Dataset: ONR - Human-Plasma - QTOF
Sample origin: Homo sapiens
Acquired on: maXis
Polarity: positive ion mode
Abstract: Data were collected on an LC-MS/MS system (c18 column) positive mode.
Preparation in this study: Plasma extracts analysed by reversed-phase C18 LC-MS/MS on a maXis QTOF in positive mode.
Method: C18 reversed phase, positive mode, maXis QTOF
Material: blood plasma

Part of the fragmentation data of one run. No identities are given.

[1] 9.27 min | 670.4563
dominant (>70%): 670.456 | minor (10-30%): 311.293 | trace (<10%): 181.085, 283.262, 312.297, 353.158, 667.375

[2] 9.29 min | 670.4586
dominant (>70%): 670.457 | trace (<10%): 117.093, 123.044, 137.095, 211.098, 283.263, 311.297, 312.297, 667.345, 667.405, 668.631

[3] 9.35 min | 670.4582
dominant (>70%): 670.459 | trace (<10%): 117.093, 283.268, 311.296, 312.298, 383.171, 447.306, 563.391, 668.623

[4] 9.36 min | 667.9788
dominant (>70%): 311.295 | major (30-70%): 117.094, 283.259, 312.302 | minor (10-30%): 95.089

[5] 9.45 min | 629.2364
dominant (>70%): 331.104 | major (30-70%): 343.104 | minor (10-30%): 332.107 | trace (<10%): 80.949, 299.116, 333.104, 344.113, 345.105, 627.367, 629.239

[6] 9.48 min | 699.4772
dominant (>70%): 699.476 | trace (<10%): 137.054, 181.087, 184.890, 237.114, 267.120, 311.300

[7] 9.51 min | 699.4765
dominant (>70%): 699.477 | trace (<10%): 123.042, 179.068, 179.104, 209.082, 239.088, 331.204, 339.142, 447.295, 505.329, 696.368

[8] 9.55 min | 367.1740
dominant (>70%): 80.949, 285.014 | major (30-70%): 163.073, 237.111, 266.999, 268.981

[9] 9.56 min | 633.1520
dominant (>70%): 633.151 | trace (<10%): 73.046, 123.040, 149.047, 184.889, 193.084, 209.076, 223.065, 224.063, 225.065, 227.040, 281.055, 283.049, 285.010, 286.013, 287.011, 299.063, 300.064, 301.058, 311.294, 331.108, 332.103, 341.013, 343.108, 355.074, 356.071, 357.068, 360.029, 361.029, 371.097

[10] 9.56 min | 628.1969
dominant (>70%): 355.071 | major (30-70%): 223.064, 299.064, 331.103, 356.071 | minor (10-30%): 207.036, 224.064, 225.044, 267.000, 281.052, 285.007, 341.015, 343.105, 357.067, 359.030, 371.101 | trace (<10%): 73.047, 149.043, 167.057, 268.007, 269.251, 282.054, 283.045, 286.013, 300.060, 301.057, 332.111, 344.109, 358.079, 360.027, 361.027, 372.105, 373.085, 429.094, 430.078, 625.036

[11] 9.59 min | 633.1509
dominant (>70%): 633.153 | trace (<10%): 184.888, 191.071, 223.064, 225.064, 299.059, 311.294, 325.159, 331.104, 332.110, 355.066, 357.069, 358.076, 631.495

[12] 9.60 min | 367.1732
dominant (>70%): 237.116 | major (30-70%): 80.949, 150.027, 179.108, 223.096

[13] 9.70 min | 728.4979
dominant (>70%): 728.498 | trace (<10%): 80.950, 197.075

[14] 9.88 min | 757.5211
dominant (>70%): 757.522 | major (30-70%): 184.073 | trace (<10%): 123.040, 124.998, 279.121

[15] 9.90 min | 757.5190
dominant (>70%): 757.518 | major (30-70%): 184.072 | trace (<10%): 123.041, 185.078, 283.116, 447.287

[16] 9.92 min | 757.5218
dominant (>70%): 757.520 | minor (10-30%): 184.075 | trace (<10%): 190.896, 271.115

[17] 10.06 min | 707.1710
dominant (>70%): 707.171 | trace (<10%): 73.047, 149.045, 184.072, 184.890, 223.062, 224.065, 225.063, 227.039, 281.048, 282.054, 283.048, 285.010, 286.019, 287.011, 288.012, 299.068, 300.064, 301.060, 343.012, 344.017, 355.071, 356.072, 357.070, 358.070, 359.027, 359.067, 360.030, 361.027, 371.100, 372.104, 373.097, 430.087, 431.089, 432.078, 705.383

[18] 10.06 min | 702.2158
dominant (>70%): 355.069 | major (30-70%): 223.065, 299.062, 356.072, 359.030 | minor (10-30%): 149.047, 281.053, 285.013, 300.061, 341.017, 357.069, 360.028, 371.103, 429.092, 430.090 | trace (<10%): 73.048, 123.042, 207.030, 224.063, 225.044, 225.064, 266.996, 268.000, 268.985, 282.051, 286.011, 287.010, 297.081, 301.059, 342.016, 343.013, 361.030, 372.100, 373.094, 431.078, 445.119

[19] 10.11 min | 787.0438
dominant (>70%): 787.042 | major (30-70%): 184.074 | trace (<10%): 123.045, 181.084, 185.077, 209.079, 284.814

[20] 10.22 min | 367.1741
dominant (>70%): 184.892, 284.296, 367.170 | major (30-70%): 80.948, 82.946, 121.063, 179.067, 197.078, 209.081, 237.111

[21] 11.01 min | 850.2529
dominant (>70%): 355.071 | major (30-70%): 371.103 | minor (10-30%): 223.065, 281.052, 285.009, 299.062, 341.016, 356.069, 357.070, 359.027, 372.102, 429.092 | trace (<10%): 123.042, 147.063, 167.058, 221.082, 224.067, 225.048, 239.094, 267.000, 271.122, 282.051, 287.015, 297.084, 297.135, 300.064, 301.063, 329.156, 342.020, 360.034, 373.101, 430.091, 431.089, 445.120, 445.204, 446.118

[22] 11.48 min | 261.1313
dominant (>70%): 261.130 | minor (10-30%): 115.963 | trace (<10%): 164.108, 210.883

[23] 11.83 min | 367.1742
dominant (>70%): 209.082, 237.111, 365.196 | major (30-70%): 80.948, 82.948, 123.042, 137.059, 153.056, 163.074, 181.085, 183.063, 193.082, 197.074, 219.100, 223.096, 249.115, 293.137, 307.112, 309.128, 309.163, 367.170 | minor (10-30%): 238.115, 307.155

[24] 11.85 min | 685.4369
dominant (>70%): 685.437

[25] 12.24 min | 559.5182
dominant (>70%): 559.518 | trace (<10%): 80.950, 121.064, 123.043, 162.997, 181.083, 193.087, 195.101, 197.077, 209.077, 211.093, 219.102, 223.095, 237.109, 237.149, 251.128, 253.111, 255.074, 255.120, 261.150, 265.099, 267.120, 271.118, 281.136, 287.154, 293.173, 295.151, 311.161, 317.213, 353.189, 365.194, 501.385, 557.275, 557.373, 557.431, 557.493

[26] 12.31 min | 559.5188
dominant (>70%): 559.518 | minor (10-30%): 181.086 | trace (<10%): 107.967, 123.043, 132.990, 158.965, 169.050, 179.103, 183.063, 195.101, 197.080, 209.079, 211.093, 223.097, 235.131, 251.124, 253.108, 255.123, 281.137, 283.117, 285.135, 311.106, 313.168, 321.138, 489.237, 557.296, 557.348, 557.409, 557.460, 557.501

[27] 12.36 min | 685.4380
dominant (>70%): 685.440 | minor (10-30%): 123.042 | trace (<10%): 90.977, 137.059, 179.068, 183.064, 191.066, 193.089, 197.080, 203.030, 209.080, 223.094, 237.111, 267.125, 271.115, 295.153, 299.113, 311.139, 323.140, 329.156, 351.181, 369.188, 370.192, 683.443, 683.633

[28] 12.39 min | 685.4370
dominant (>70%): 685.438 | trace (<10%): 123.041, 163.075, 179.065, 181.082, 195.097, 197.078, 205.082, 209.078, 219.101, 223.096, 237.113, 253.105, 255.121, 265.107, 295.120, 309.130, 311.146, 323.149, 325.162, 341.159, 367.168, 421.227, 683.363, 683.427, 683.626

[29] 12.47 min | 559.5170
dominant (>70%): 559.517 | minor (10-30%): 123.042 | trace (<10%): 101.072, 124.087, 158.964, 177.092, 179.107, 181.083, 192.078, 193.084, 209.080, 211.096, 221.114, 223.092, 235.131, 237.111, 239.124, 265.105, 267.120, 271.116, 309.162, 311.148, 319.208, 387.196, 433.251, 445.360, 556.283, 557.300, 557.452

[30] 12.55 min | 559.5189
dominant (>70%): 559.518 | trace (<10%): 107.970, 121.062, 123.045, 132.987, 137.058, 151.072, 179.067, 181.086, 183.064, 193.085, 195.096, 197.078, 203.069, 209.079, 221.114, 225.075, 235.136, 251.130, 255.124, 267.116, 271.122, 281.106, 281.142, 283.123, 295.114, 309.135, 355.169, 425.213, 557.284, 557.380, 557.440

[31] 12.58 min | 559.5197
dominant (>70%): 559.518 | trace (<10%): 80.948, 123.043, 137.057, 158.964, 175.034, 179.068, 181.083, 195.064, 197.083, 209.074, 237.114, 237.143, 251.124, 253.101, 255.121, 267.121, 277.139, 281.133, 283.113, 295.155, 296.160, 311.146, 313.162, 335.181, 343.225, 349.191, 415.194, 557.302, 557.344, 557.420

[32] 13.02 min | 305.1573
dominant (>70%): 305.156 | minor (10-30%): 303.142 | trace (<10%): 91.057, 132.985, 247.094

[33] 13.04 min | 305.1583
dominant (>70%): 305.157 | minor (10-30%): 303.142 | trace (<10%): 80.949, 167.994, 174.011
